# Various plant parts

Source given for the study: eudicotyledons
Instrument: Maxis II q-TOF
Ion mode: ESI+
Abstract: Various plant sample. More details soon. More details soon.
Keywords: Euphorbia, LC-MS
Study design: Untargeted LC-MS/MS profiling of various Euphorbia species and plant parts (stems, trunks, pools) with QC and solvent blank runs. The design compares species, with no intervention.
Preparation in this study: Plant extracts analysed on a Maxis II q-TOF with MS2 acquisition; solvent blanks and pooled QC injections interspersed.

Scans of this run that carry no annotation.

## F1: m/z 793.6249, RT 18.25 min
181.049 271
258.147 96
304.153 64
348.143 999
349.146 166
366.153 85
404.205 440
405.212 96
422.217 327
423.219 75
534.343 260
535.343 99
590.407 65
646.465 81

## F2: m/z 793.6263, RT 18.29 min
181.049 250
258.148 118
304.153 73
348.144 999
349.147 229
366.153 93
404.206 445
405.210 112
422.217 331
423.221 81
478.281 72
534.343 264
535.345 95
646.467 79

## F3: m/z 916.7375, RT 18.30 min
718.672 187
719.676 90
736.683 999
737.686 457
738.689 98
898.734 107
899.735 63

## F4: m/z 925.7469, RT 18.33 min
261.219 36
744.685 209
745.692 105
762.698 999
763.701 597
764.706 169
925.750 66

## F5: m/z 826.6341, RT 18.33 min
235.096 41
279.084 46
307.080 250
325.091 999
326.094 170
343.102 103
437.217 180
438.221 50
455.229 129
549.346 36
567.354 166
568.359 47
679.476 155
680.485 68

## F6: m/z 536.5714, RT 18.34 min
281.294 51
282.275 44
283.277 9
299.305 98
300.309 26
315.183 6
517.497 15
536.577 999

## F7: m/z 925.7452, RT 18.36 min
261.221 37
744.691 201
745.689 107
762.699 999
763.701 571
764.705 134
925.752 65

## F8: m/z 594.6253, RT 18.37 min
227.150 56
239.108 46
279.159 70
281.172 99
285.186 66
295.171 108
309.326 102
313.178 87
321.272 81
327.337 100
515.266 105
516.268 55
536.576 999
537.577 208

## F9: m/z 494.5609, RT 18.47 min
137.008 7
223.119 20
436.369 6
475.290 10
475.311 10
475.399 123
475.471 12
476.399 99
477.299 11
477.402 43
478.408 11
479.479 9
492.419 6
494.565 999

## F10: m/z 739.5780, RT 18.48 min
173.127 85
173.146 70
255.207 65
257.228 88
259.240 999
260.244 352
261.249 66
327.228 94
331.264 168
332.265 133
410.386 69
433.292 74
737.545 127
739.584 213

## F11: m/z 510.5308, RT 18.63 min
99.115 67
111.113 134
197.184 87
432.287 91
452.480 999
453.481 136
457.477 251
458.476 90
473.489 86
477.419 71
491.399 119
492.500 96
495.481 83
508.534 149

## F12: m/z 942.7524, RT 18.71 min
278.190 36
296.257 55
762.696 244
763.702 121
764.705 33
780.707 999
781.711 541
782.712 108
942.747 47

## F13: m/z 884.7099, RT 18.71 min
197.080 73
280.261 35
494.562 71
704.653 92
705.659 42
722.664 999
723.667 484
724.672 103
884.715 71

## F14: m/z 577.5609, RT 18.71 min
85.112 254
99.118 292
130.154 192
135.115 309
191.176 321
223.238 181
256.266 468
284.295 442
315.304 185
483.489 886
494.565 999
501.504 318
502.508 194
518.510 168

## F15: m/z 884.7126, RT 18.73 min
280.261 33
704.655 89
705.659 43
722.666 999
723.669 474
724.672 108
884.717 80

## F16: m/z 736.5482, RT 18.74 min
135.116 34
173.131 114
177.162 116
189.163 36
255.210 91
259.241 999
260.243 213
327.232 197
328.234 41
331.261 204
332.264 45
433.294 38
719.530 36
736.555 88

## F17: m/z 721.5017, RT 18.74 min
109.104 83
117.091 121
175.131 172
203.179 88
233.174 143
241.202 166
259.243 208
407.374 144
409.379 127
494.566 242
495.566 87
663.452 507
664.458 220
721.499 999

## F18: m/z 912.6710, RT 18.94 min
311.110 211
351.106 829
407.169 731
408.169 215
425.179 644
481.242 999
482.244 262
537.305 579
593.368 325
723.503 551
724.503 246
750.696 307
835.625 259
912.674 228

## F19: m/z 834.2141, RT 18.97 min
149.044 306
167.055 434
221.082 293
239.093 999
240.093 230
623.040 309
711.107 561
712.111 361
713.106 240
727.142 431
728.139 292
799.178 280
817.195 351
818.191 282

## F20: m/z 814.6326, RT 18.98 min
249.074 94
295.079 280
313.090 585
367.137 149
369.152 999
370.158 200
387.165 183
425.213 201
443.225 180
481.276 176
499.290 222
555.352 284
611.413 210
667.472 145

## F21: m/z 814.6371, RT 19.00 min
295.079 241
313.091 687
314.094 104
367.136 118
369.154 999
370.157 204
387.165 152
425.217 184
443.229 176
499.289 174
555.353 290
556.358 104
611.416 218
667.476 192

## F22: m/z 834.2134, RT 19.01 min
167.055 502
221.082 378
239.094 999
240.093 247
623.039 374
711.108 599
712.109 437
713.115 257
727.147 539
728.143 386
799.182 324
800.186 272
817.196 512
818.196 326

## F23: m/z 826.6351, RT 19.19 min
263.090 90
307.080 291
325.091 281
381.154 999
382.157 190
437.216 302
438.220 80
455.228 133
493.280 77
567.352 298
568.355 101
623.414 103
666.640 190
679.478 121

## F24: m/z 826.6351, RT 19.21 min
263.091 65
307.080 303
325.090 339
381.154 999
382.157 202
437.215 295
455.225 107
493.278 99
567.353 338
568.356 110
623.416 124
666.641 264
667.645 79
679.478 150

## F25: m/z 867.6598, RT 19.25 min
71.090 29
117.096 26
191.181 31
230.139 34
307.082 18
325.093 19
365.196 30
366.199 18
367.139 19
381.154 28
567.343 21
706.680 34
707.678 29
867.667 999

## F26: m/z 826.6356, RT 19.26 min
263.090 87
283.080 87
285.096 157
307.081 317
325.091 357
381.154 999
382.156 203
437.217 323
455.227 131
493.278 85
567.352 322
568.357 103
623.415 128
679.478 133

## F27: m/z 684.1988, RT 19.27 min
149.131 111
167.055 116
221.084 134
225.043 109
239.094 376
299.061 120
355.069 531
356.071 150
359.027 278
409.381 278
429.089 999
430.089 412
431.087 215
684.202 552

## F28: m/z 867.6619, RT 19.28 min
113.134 30
365.191 27
366.109 22
367.137 14
381.156 38
409.377 58
439.408 20
688.661 18
706.668 263
706.782 19
707.672 99
720.508 25
865.580 14
867.665 999

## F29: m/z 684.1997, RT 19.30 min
167.054 86
221.083 125
225.042 115
239.094 321
295.101 103
299.061 147
355.069 515
356.069 167
359.028 293
409.379 94
429.088 999
430.089 423
431.086 215
684.202 559

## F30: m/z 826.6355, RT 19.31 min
263.090 102
285.095 194
307.080 347
325.091 460
381.154 999
382.156 218
437.215 285
455.225 128
493.278 117
511.289 83
567.352 317
568.356 113
623.413 165
679.478 154

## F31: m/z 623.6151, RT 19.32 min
175.126 112
233.178 209
251.176 117
282.269 258
300.304 158
327.344 228
409.370 132
537.526 181
565.562 999
565.620 129
566.561 262
567.568 261
622.044 163
623.614 336

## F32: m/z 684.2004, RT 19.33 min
167.054 98
221.082 104
225.041 127
239.094 309
295.101 99
299.059 138
355.069 543
356.069 144
359.027 295
409.381 214
429.087 999
430.089 399
431.085 203
684.202 453

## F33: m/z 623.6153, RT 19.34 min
109.102 181
135.110 114
191.177 114
233.175 149
282.273 158
282.301 140
310.302 171
327.334 263
328.339 123
565.561 999
566.578 300
589.523 222
622.023 393
623.622 709

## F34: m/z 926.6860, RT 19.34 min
305.100 124
323.112 999
324.114 168
341.122 191
362.158 168
380.170 343
381.174 148
435.238 118
453.247 387
454.250 114
492.294 106
495.257 116
565.373 291
737.521 143

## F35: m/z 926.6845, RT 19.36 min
323.111 999
324.114 167
341.121 200
362.158 213
380.169 370
381.172 166
435.237 125
453.247 391
492.294 160
495.258 110
565.373 332
566.377 105
737.517 181
849.639 103

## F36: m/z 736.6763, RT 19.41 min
177.163 130
203.178 126
257.223 272
259.239 315
262.252 286
263.236 115
280.255 152
333.276 278
409.380 268
410.379 148
423.396 155
718.663 302
719.662 199
736.676 999

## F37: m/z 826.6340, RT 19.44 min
267.084 193
285.095 295
307.079 297
325.090 596
381.153 999
382.156 202
397.220 331
437.214 267
455.227 224
511.289 174
567.350 371
623.414 236
639.481 208
679.475 270

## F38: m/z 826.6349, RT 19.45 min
267.085 184
285.095 304
307.079 268
325.090 547
381.153 999
382.154 168
397.220 325
437.215 337
455.227 286
493.278 150
567.352 439
623.414 186
639.482 214
679.475 304

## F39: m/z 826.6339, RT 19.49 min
307.080 330
325.091 693
381.154 999
382.156 204
437.215 243
455.227 186
493.280 198
511.291 219
567.352 388
568.358 138
623.415 257
679.478 291
680.480 120
735.539 120

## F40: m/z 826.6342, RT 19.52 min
307.080 291
325.091 677
326.094 107
381.154 999
382.158 217
399.164 141
437.216 190
455.227 116
493.279 187
511.289 228
567.354 271
623.416 304
679.479 205
735.543 173

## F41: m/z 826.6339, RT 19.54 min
307.079 403
325.090 821
326.095 142
381.153 999
382.157 252
399.165 150
437.218 202
493.276 141
511.291 230
567.351 215
623.418 255
624.414 113
679.478 159
735.539 124

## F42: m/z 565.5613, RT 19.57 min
281.295 251
282.279 306
283.278 45
295.165 19
299.304 322
300.307 74
309.324 291
310.316 182
311.309 47
327.335 320
328.339 74
547.437 58
548.434 27
565.566 999

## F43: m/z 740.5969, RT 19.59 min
149.060 98
177.054 51
221.045 77
239.054 676
240.057 69
241.068 95
257.065 999
258.069 127
259.078 89
369.190 434
370.192 105
481.315 241
482.320 71
593.440 94

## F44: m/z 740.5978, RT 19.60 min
149.059 73
177.054 46
221.043 77
239.054 652
240.057 86
241.068 84
257.065 999
258.068 128
259.079 70
369.190 438
370.194 86
481.318 244
482.320 77
593.438 103

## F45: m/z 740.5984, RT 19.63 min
149.060 78
177.054 55
221.043 91
239.054 661
240.058 86
241.068 81
257.065 999
258.067 116
259.078 63
369.190 450
370.193 97
481.317 233
482.320 66
593.444 97

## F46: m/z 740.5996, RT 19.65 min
149.059 74
177.054 59
221.043 80
239.055 686
240.057 85
241.068 60
257.065 999
258.067 126
259.078 47
369.190 440
370.194 84
481.316 227
482.319 59
593.441 86

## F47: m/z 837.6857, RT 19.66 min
279.085 395
290.136 62
297.096 999
336.144 959
337.148 179
354.154 207
409.221 407
448.270 80
466.280 221
521.346 107
578.406 225
579.409 86
651.483 241
690.527 73

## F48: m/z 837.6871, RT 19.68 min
235.096 64
279.085 308
297.096 999
336.144 648
337.146 120
354.154 160
409.222 414
466.279 185
521.348 110
539.359 70
578.405 190
579.408 60
651.485 327
763.609 63

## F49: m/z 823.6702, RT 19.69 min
278.137 217
322.128 999
323.131 167
340.138 607
341.141 84
434.253 46
452.263 540
453.266 138
564.389 420
565.391 164
610.466 91
676.516 102
677.516 41
806.648 45

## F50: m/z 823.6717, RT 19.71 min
250.143 36
278.138 208
322.128 999
323.132 161
340.138 575
341.142 98
452.264 463
453.268 112
564.388 390
565.395 132
610.468 99
676.514 96
677.517 44
806.649 44

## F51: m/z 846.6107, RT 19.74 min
279.080 39
280.090 33
281.093 17
297.096 114
298.096 75
299.100 83
300.108 30
410.229 16
411.226 38
412.230 28
654.488 32
843.647 35
844.649 54
846.614 999

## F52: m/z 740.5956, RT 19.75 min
221.044 310
239.054 445
241.070 999
257.064 618
259.080 377
369.189 524
370.191 112
371.205 324
481.315 395
482.317 107
483.330 288
593.441 273
595.454 102
723.575 108

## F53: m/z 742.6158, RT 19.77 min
169.048 74
221.043 103
239.053 157
241.070 999
242.073 112
257.064 176
259.080 439
369.189 163
371.205 309
481.315 109
483.331 261
484.334 80
593.441 72
595.455 80

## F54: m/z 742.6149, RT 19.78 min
169.049 84
197.080 74
239.053 69
241.070 999
242.073 123
257.064 77
259.080 453
369.190 74
371.206 323
372.208 62
481.314 56
483.331 265
484.335 75
595.454 77

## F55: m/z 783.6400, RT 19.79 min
72.093 103
113.135 155
115.076 110
117.095 175
175.133 105
241.071 147
259.082 102
297.239 88
407.364 90
434.298 116
444.377 101
509.470 87
602.487 105
783.636 999

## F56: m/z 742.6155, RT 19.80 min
169.049 85
195.066 46
197.080 70
223.060 51
241.070 999
242.073 118
259.081 433
260.083 57
369.189 38
371.205 327
372.209 62
483.330 270
484.335 78
595.456 81

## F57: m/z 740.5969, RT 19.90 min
221.043 387
239.053 677
241.069 999
257.065 617
259.079 401
351.178 240
369.189 491
370.192 93
371.204 264
481.315 604
482.317 152
483.329 252
593.438 592
594.446 195

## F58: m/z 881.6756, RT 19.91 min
297.102 23
702.675 24
718.656 21
719.681 25
720.683 547
721.691 249
722.693 27
879.724 18
881.686 999

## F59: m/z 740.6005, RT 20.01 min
113.132 47
149.059 56
177.055 44
221.043 41
239.055 999
240.057 132
241.070 70
257.065 160
351.180 74
369.189 152
481.316 205
482.318 58
593.439 116
594.443 48

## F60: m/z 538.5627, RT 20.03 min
95.086 91
109.101 81
281.293 79
393.367 80
480.511 999
481.516 219
483.486 132
484.497 80
501.502 164
502.506 89
519.509 141
519.559 401
520.515 98
520.561 209

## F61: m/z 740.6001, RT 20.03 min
113.133 63
149.058 68
177.052 46
221.043 34
239.053 999
240.055 133
241.064 34
257.063 175
351.176 79
369.187 167
481.312 210
482.316 58
593.436 128
594.441 57
